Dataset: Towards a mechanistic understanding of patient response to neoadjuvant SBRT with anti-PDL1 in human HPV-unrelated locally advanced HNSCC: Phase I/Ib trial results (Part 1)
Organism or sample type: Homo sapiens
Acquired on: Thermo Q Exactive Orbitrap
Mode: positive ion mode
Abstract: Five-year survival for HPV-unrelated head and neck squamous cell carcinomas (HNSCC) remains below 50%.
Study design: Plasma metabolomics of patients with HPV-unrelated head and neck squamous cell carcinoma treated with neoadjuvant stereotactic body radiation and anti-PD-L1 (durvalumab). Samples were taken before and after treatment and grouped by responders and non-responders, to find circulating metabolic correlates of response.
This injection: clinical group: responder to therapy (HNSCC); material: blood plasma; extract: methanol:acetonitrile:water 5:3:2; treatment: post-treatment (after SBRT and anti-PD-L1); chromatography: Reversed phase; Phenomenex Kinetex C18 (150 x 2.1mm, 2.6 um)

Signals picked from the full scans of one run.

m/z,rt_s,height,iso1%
120.012,43,5.0e4,-
222.135,43,4.9e4,-
143.107,43,4.4e4,-
172.206,43,3.6e4,-
196.126,43,3.4e4,-
115.095,43,3.3e4,-
245.077,43,3.2e4,-
203.980,43,3.1e4,-
174.112,43,2.8e4,-
190.107,43,2.6e4,-
173.021,43,2.4e4,-
126.055,43,3.3e5,8
201.984,43,2.8e5,-
182.104,43,1.1e5,-
284.134,43,6.1e4,-
116.011,43,5.5e4,-
72.045,43,5.3e4,-
149.071,43,4.1e4,-
229.907,43,3.5e4,-
97.040,43,3.5e4,-
167.081,43,3.2e4,-
199.990,43,2.8e4,-
154.086,43,1.0e5,-
168.961,43,4.1e4,-
127.112,43,3.4e4,-
107.071,43,3.2e4,-
223.988,43,3.1e4,-
177.102,44,2.1e5,-
138.066,44,3.7e4,-
130.123,44,3.6e4,-
200.201,44,3.5e4,-
632.807,44,3.1e4,-
373.160,44,8.3e4,-
150.038,44,5.1e4,-
172.097,44,4.3e4,-
100.022,44,3.4e4,-
357.066,44,3.4e4,-
109.065,44,2.7e4,-
144.982,45,3.4e4,-
185.154,45,2.9e4,-
